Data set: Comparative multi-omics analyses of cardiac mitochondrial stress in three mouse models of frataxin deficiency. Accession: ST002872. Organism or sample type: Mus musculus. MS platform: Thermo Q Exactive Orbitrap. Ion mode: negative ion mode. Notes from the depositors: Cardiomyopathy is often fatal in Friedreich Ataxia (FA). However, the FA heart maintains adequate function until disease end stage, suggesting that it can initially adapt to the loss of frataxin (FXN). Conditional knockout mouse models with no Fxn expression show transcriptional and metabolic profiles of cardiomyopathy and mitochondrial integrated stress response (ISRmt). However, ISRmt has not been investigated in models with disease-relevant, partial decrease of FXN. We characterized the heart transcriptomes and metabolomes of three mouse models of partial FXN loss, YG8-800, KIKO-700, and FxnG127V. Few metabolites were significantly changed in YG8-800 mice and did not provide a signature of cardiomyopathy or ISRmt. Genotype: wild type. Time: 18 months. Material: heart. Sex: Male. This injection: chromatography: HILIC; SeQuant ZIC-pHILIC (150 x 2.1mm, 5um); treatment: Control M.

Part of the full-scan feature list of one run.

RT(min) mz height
11.98 253.009 2.5e5
12.02 89.024 7.1e6
12.02 171.000 2.5e5
12.02 175.024 1.9e5
12.04 537.015 3.2e5
12.06 171.006 4.5e7
12.06 343.020 2.1e7
12.06 140.012 2.6e6
12.06 515.033 1.6e6
12.06 229.011 8.5e5
12.06 78.959 5.2e5
12.06 401.025 4.8e5
12.06 312.025 2.8e5
12.06 709.029 1.6e5
12.12 558.063 2.5e5
12.14 346.054 1.0e6
12.14 88.040 5.0e5
12.17 174.040 5.5e6
12.19 495.042 3.9e5
12.19 448.113 2.1e5
12.21 382.041 2.9e5
12.25 363.033 1.2e6
12.25 323.028 1.0e6
12.25 381.044 6.8e5
12.25 232.010 1.6e5
12.27 210.028 3.3e6
12.27 303.032 4.8e5
12.27 192.018 3.2e5
12.27 637.057 2.5e5
12.29 255.075 8.2e5
12.29 156.030 1.7e5
12.33 426.022 7.1e6
12.33 87.009 6.5e5
12.35 209.030 9.2e5
12.35 75.009 8.0e5
12.35 316.034 2.8e5
12.35 221.024 1.6e5
12.38 191.020 3.0e6
12.38 129.019 2.1e6
12.38 298.023 4.1e5
12.38 401.057 4.0e5
12.38 243.027 3.2e5
12.40 606.074 2.5e6
12.40 239.034 7.2e5
12.40 302.533 3.6e5
12.40 383.046 3.2e5
12.40 419.068 2.3e5
12.40 448.004 1.6e5
12.42 101.024 6.0e5
12.42 110.025 3.5e5
12.42 333.059 2.3e5
12.44 122.025 3.2e5
12.44 155.002 2.6e5
12.48 445.053 8.3e5
12.50 347.039 1.0e6
12.52 96.969 6.5e6
12.52 224.023 1.5e6
12.52 288.996 3.2e5
12.52 307.007 2.4e5
12.54 151.015 9.6e5
12.54 101.024 6.0e5
12.54 445.017 2.8e5
12.54 523.998 2.7e5
12.56 147.030 3.9e6
12.56 117.015 4.4e5
12.56 130.087 3.9e5
12.56 268.983 3.7e5
12.56 122.025 3.4e5
12.58 73.029 1.6e6
12.58 99.009 8.9e5
12.58 326.989 1.9e5
12.61 117.019 6.3e7
12.61 78.959 1.4e6
12.61 214.996 6.4e5
12.61 132.946 3.3e5
12.61 96.973 1.8e5
12.63 390.900 9.3e5
12.63 75.009 8.0e5
12.63 512.822 4.9e5
12.63 488.877 2.8e5
12.63 178.972 2.3e5
12.63 322.044 1.7e5
12.65 96.969 2.4e7
12.65 194.946 2.2e7
12.65 176.936 7.4e6
12.65 292.923 6.1e6
12.65 134.047 1.1e6
12.65 314.905 4.3e5
12.65 414.845 3.8e5
12.65 117.016 3.8e5
12.65 174.947 1.9e5
12.67 412.882 4.7e5
12.67 74.025 2.6e5
12.67 117.052 1.6e5
12.69 75.009 8.0e5
12.71 87.009 5.4e5
12.71 96.966 1.8e5
12.73 88.004 1.2e6
12.73 98.025 2.1e5
12.73 112.040 1.8e5
12.75 88.040 4.0e5
12.75 130.087 3.8e5
12.79 133.052 3.5e5
12.84 259.022 5.2e6
12.84 356.999 2.8e6
12.84 519.052 3.8e5
12.84 454.976 3.7e5
12.88 109.004 2.2e6
12.88 196.895 6.1e5
12.88 122.025 3.3e5
12.92 629.134 2.2e5
12.97 207.014 1.7e5
13.03 103.004 5.4e5
13.03 145.014 2.3e5
13.05 89.024 6.0e6
13.05 88.004 1.1e6
13.05 101.024 6.2e5
13.05 216.928 2.4e5
13.10 110.025 3.7e5
13.12 115.004 1.7e6
13.16 141.017 1.2e6
13.18 133.009 3.1e5
13.18 230.991 1.9e5
13.20 133.018 2.3e5
13.25 133.014 4.6e7
13.25 112.999 4.0e5
13.25 274.025 1.6e5
13.25 308.992 1.6e5
13.27 275.022 7.2e5
13.27 122.025 3.4e5
13.27 127.015 3.2e5
13.27 71.014 2.2e5
13.27 168.991 2.0e5
13.29 115.004 3.2e6
13.31 88.004 1.1e6
13.31 362.051 5.6e5
13.31 87.009 5.2e5
13.33 393.044 2.2e5
13.37 565.047 1.3e6
13.39 259.022 9.9e6
13.39 519.052 1.5e6
13.39 356.999 1.2e6
13.42 293.486 2.5e5
13.42 78.959 2.1e5
13.44 505.988 1.7e6
13.44 263.475 4.5e5
13.46 587.978 1.6e5
13.52 89.024 5.6e6
13.52 105.019 3.3e5
13.54 402.995 3.3e5
13.63 151.015 8.9e5
13.63 155.002 2.5e5
13.65 207.014 2.1e6
13.72 135.030 5.0e6
13.82 191.020 5.9e5
13.84 611.144 2.7e6
13.84 305.068 2.6e6
13.84 633.126 2.4e5
13.84 306.066 2.0e5
13.86 75.009 8.4e5
13.89 89.024 5.1e6
13.91 195.992 1.7e5
13.99 184.985 4.2e5
14.02 209.030 1.6e5
14.17 194.906 1.5e5
14.19 332.030 2.1e5
14.33 289.068 1.2e6
14.33 271.057 3.4e5
14.35 155.002 2.4e5
14.39 205.035 5.9e5
14.42 88.988 4.7e5
14.44 387.035 6.2e5
14.46 366.026 1.3e6
14.46 535.084 3.3e5
14.46 194.936 2.5e5
14.46 166.975 1.9e5
14.48 96.960 2.9e6
14.48 264.942 4.1e5
14.50 182.509 4.8e5
14.53 463.993 1.9e5
14.55 194.927 7.3e6
14.57 96.960 3.2e6
14.57 216.909 4.6e5
14.57 336.016 2.7e5
14.57 205.000 2.5e5
14.57 98.956 2.5e5
14.61 122.025 3.4e5
14.63 131.082 1.7e5
14.66 174.937 1.6e5
14.70 138.971 1.7e5
14.75 194.906 1.6e5
14.97 173.009 1.3e6
15.03 191.020 1.0e7
15.03 129.019 8.9e5
15.03 111.009 4.6e5
15.03 122.025 3.5e5
15.03 294.993 1.8e5
15.10 338.988 1.7e5
15.14 87.009 5.1e5
15.17 89.024 4.7e6
15.30 75.009 7.9e5
15.41 178.973 1.9e5
15.50 112.052 1.2e6
15.57 117.019 1.8e6
15.59 89.024 4.5e6
15.61 112.052 1.2e6
15.66 101.024 5.5e5
15.72 88.004 1.0e6
15.79 145.098 3.1e6
15.79 155.002 2.4e5
15.85 122.025 3.8e5
16.29 173.104 1.6e6
16.32 255.107 1.5e5
16.36 122.025 3.7e5
16.52 124.040 2.9e5
16.72 89.024 4.1e6
16.90 122.025 3.7e5
16.90 114.020 3.1e5
17.01 89.024 4.1e6
17.10 117.929 1.6e5
17.12 134.895 1.5e6
17.12 136.892 4.8e5
17.12 124.007 2.6e5
17.12 135.895 1.8e5
17.16 194.906 9.5e5
17.21 116.928 1.4e6
17.23 221.025 5.9e5
17.23 127.015 3.7e5
17.23 138.020 2.6e5
17.28 89.024 4.2e6
17.28 117.019 1.6e6
17.28 88.004 1.0e6
17.28 75.009 9.4e5
17.28 87.009 5.1e5
17.32 179.014 5.0e5
17.34 101.024 5.4e5
17.34 155.002 2.3e5
17.37 117.019 1.6e6
17.41 110.025 4.4e5
17.43 112.052 9.5e5
17.48 122.025 4.0e5
17.50 141.017 2.6e6
